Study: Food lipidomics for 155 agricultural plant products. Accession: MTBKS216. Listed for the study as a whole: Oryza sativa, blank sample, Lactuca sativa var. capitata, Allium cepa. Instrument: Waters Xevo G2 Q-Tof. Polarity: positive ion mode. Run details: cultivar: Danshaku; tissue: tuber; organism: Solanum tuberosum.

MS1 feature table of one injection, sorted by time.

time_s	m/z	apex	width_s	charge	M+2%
547	183.145	4.3e2	3	-	-
547	942.835	2.2e2	3	-	-
548	956.856	5.1e2	2	-	-
548	971.905	3.3e2	2	-	-
548	142.126	3.3e2	2	-	-
548	427.377	6.0e2	3	-	-
548	207.161	4.9e2	3	-	-
548	931.824	3.0e2	1	-	-
548	720.652	2.6e2	2	-	-
548	748.689	5.5e2	4	-	-
548	392.289	4.7e2	1	-	-
548	720.672	4.2e2	2	-	-
548	747.677	2.7e2	3	-	-
548	852.813	2.7e2	2	-	-
548	934.777	2.7e2	2	-	-
548	149.021	6.4e2	3	-	-
548	957.861	3.0e2	1	-	-
548	199.174	2.5e2	2	-	-
548	891.800	2.2e2	7	-	-
549	943.862	5.0e2	2	-	-
549	853.793	2.8e2	3	-	-
549	395.375	3.8e2	1	-	-
549	137.105	3.3e2	2	-	-
549	142.131	3.2e2	2	-	-
549	707.633	3.2e2	3	-	-
549	111.094	2.5e2	2	-	-
549	209.082	2.3e2	3	-	-
549	972.886	2.2e2	3	-	-
549	183.150	5.7e2	6	-	-
549	852.820	2.2e2	3	-	-
550	825.774	3.1e2	3	-	-
550	733.676	2.4e2	1	-	-
550	190.959	7.9e2	3	-	-
550	890.815	3.5e2	2	-	-
550	999.883	2.3e2	1	-	-
550	139.125	3.6e2	3	-	-
550	165.135	3.0e2	2	-	-
550	971.887	5.2e2	2	-	-
550	171.148	4.9e2	2	-	-
550	155.119	3.5e2	2	-	-
550	450.360	2.3e2	2	-	-
551	279.164	3.4e2	7	-	-
551	410.385	3.3e2	2	-	-
551	932.841	2.9e2	3	-	-
551	878.806	2.6e2	4	-	-
551	129.105	2.6e2	2	-	-
551	156.137	2.4e2	2	-	-
551	734.680	2.8e2	2	-	-
551	930.816	3.4e2	1	-	-
551	125.111	2.6e2	3	-	-
551	966.863	2.6e2	2	-	-
552	811.743	2.7e2	2	-	-
552	427.385	5.8e2	2	-	-
552	151.121	3.7e2	3	-	-
552	969.874	2.5e2	1	-	-
552	301.222	4.1e2	2	-	-
552	890.797	3.2e2	2	-	-
553	190.962	6.7e2	2	-	-
553	409.361	5.6e2	2	-	-
553	128.106	4.8e2	3	-	-
553	239.155	3.1e2	2	-	-
553	169.138	8.4e2	4	-	-
553	142.129	3.3e2	1	-	-
553	719.471	2.8e2	1	-	-
553	392.293	3.7e2	2	-	-
554	149.025	7.5e2	12	-	-
554	157.096	2.8e2	2	-	-
554	409.392	2.8e2	4	-	-
554	338.347	2.3e2	3	-	-
554	207.161	4.6e2	1	-	-
554	967.861	4.0e2	2	-	-
554	183.155	3.3e2	3	-	-
554	881.844	3.4e2	2	-	-
554	866.809	3.1e2	2	-	-
554	1292.397	3.0e2	2	-	-
554	714.525	2.4e2	3	-	-
555	301.214	6.9e2	2	-	-
555	156.139	2.7e2	4	-	-
555	958.882	2.6e2	2	-	-
555	142.126	2.2e2	2	-	-
555	171.151	4.7e2	5	-	-
555	167.034	4.2e2	4	-	-
555	1291.406	2.9e2	2	-	-
555	158.152	2.4e2	2	-	-
555	139.054	2.2e2	2	-	-
555	190.954	7.9e2	2	-	-
555	714.509	3.9e2	2	-	-
555	392.287	3.2e2	2	-	-
555	237.113	2.5e2	2	-	-
556	691.504	3.1e2	2	-	-
556	129.107	2.9e2	3	-	-
556	852.800	7.1e2	3	1	-
556	955.868	3.4e2	2	-	-
556	151.125	5.7e2	7	-	-
556	142.123	3.1e2	2	-	-
556	125.103	3.1e2	1	-	-
557	996.897	3.0e2	2	-	-
557	995.856	2.8e2	2	-	-
557	427.371	4.7e2	1	-	-
557	982.876	3.3e2	2	-	-
557	338.342	2.5e2	3	-	-
557	956.864	4.9e2	1	1	-
557	395.360	3.4e2	2	-	-
558	171.151	5.2e2	3	-	-
558	231.165	3.9e2	2	-	-
558	219.177	2.8e2	3	-	-
558	371.313	2.3e2	2	-	-
558	879.820	6.9e2	4	1	-
558	995.877	6.5e2	3	-	-
558	279.160	3.0e2	4	-	-
558	188.955	7.5e2	2	-	-
558	878.825	6.9e2	4	-	-
558	879.807	6.6e2	2	1	-
558	207.158	3.3e2	2	-	-
558	156.140	2.6e2	1	-	-
558	714.507	2.3e2	6	-	-
558	137.108	2.2e2	3	-	-
559	170.157	2.8e2	2	-	-
559	125.111	2.8e2	5	-	-
559	155.122	2.4e2	2	-	-
559	395.369	2.3e2	2	-	-
560	997.887	3.2e2	4	-	-
560	916.823	4.4e2	2	-	-
560	156.135	3.9e2	4	-	-
560	207.163	2.3e2	4	-	-
560	151.120	4.9e2	2	-	-
560	128.103	3.8e2	3	-	-
561	183.147	6.4e2	4	-	-
561	139.124	4.4e2	4	-	-
561	219.168	2.9e2	2	-	-
561	712.474	2.8e2	2	-	-
561	906.863	2.3e2	3	-	-
561	392.282	5.0e2	3	-	-
561	919.836	4.4e2	2	-	-
561	878.812	4.2e2	3	-	-
561	125.107	4.0e2	3	-	-
561	942.857	2.7e2	1	-	-
561	690.510	2.5e2	3	-	-
562	149.025	7.4e2	2	-	-
562	155.118	3.6e2	3	-	-
562	450.353	2.7e2	3	-	-
562	209.084	4.2e2	1	-	-
562	199.169	3.0e2	1	-	-
562	111.086	2.7e2	2	-	-
562	142.122	2.9e2	3	-	-
563	167.035	3.0e2	2	-	-
563	413.264	2.2e2	6	-	-
563	128.109	4.7e2	3	-	-
563	824.757	2.2e2	1	-	-
564	397.374	6.7e2	2	-	-
564	183.147	6.7e2	4	-	-
564	695.651	5.6e2	4	-	-
564	427.382	5.4e2	2	-	-
564	945.874	4.1e2	2	-	-
564	852.784	3.0e2	2	-	-
564	199.176	2.6e2	2	-	-
564	920.837	2.5e2	2	-	-
564	934.853	2.6e2	2	-	-
565	818.778	5.5e2	2	1	-
565	932.869	3.1e2	3	-	-
565	338.337	2.9e2	2	-	-
565	906.862	2.9e2	4	-	-
565	129.105	2.6e2	6	-	-
565	398.383	2.3e2	2	-	-
565	946.892	7.9e2	3	-	-
565	125.107	6.9e2	1	-	-
565	392.286	4.1e2	2	-	-
565	156.137	3.4e2	2	-	-
565	945.897	3.4e2	3	-	-
565	207.157	7.3e2	2	-	-
565	301.216	4.0e2	5	-	-
565	866.805	2.2e2	1	-	-
566	946.872	5.1e2	5	-	-
566	695.676	4.8e2	2	-	-
566	155.122	3.5e2	2	-	-
566	878.824	3.3e2	2	-	-
566	735.669	3.0e2	3	-	-
566	818.766	2.4e2	1	-	-
566	736.706	4.2e2	2	-	-
566	796.745	3.0e2	2	-	-
566	909.811	2.6e2	1	-	-
567	171.145	7.5e2	2	-	-
567	125.105	3.4e2	1	-	-
567	947.886	3.1e2	5	-	-
567	980.875	6.4e2	2	-	-
567	171.149	6.5e2	2	-	-
567	128.109	6.0e2	2	-	-
567	156.134	2.5e2	1	-	-
568	716.544	2.5e2	2	-	-
568	736.678	5.4e2	2	-	-
568	735.673	5.1e2	2	-	-
568	866.807	4.4e2	2	-	-
568	930.844	2.2e2	2	-	-
568	188.959	8.1e2	10	-	-
568	167.032	5.1e2	4	-	-
568	690.504	3.1e2	3	-	-
568	981.916	2.6e2	2	-	-
569	327.081	2.2e2	2	-	-
569	694.642	5.7e2	3	-	-
569	413.269	2.6e2	2	-	-
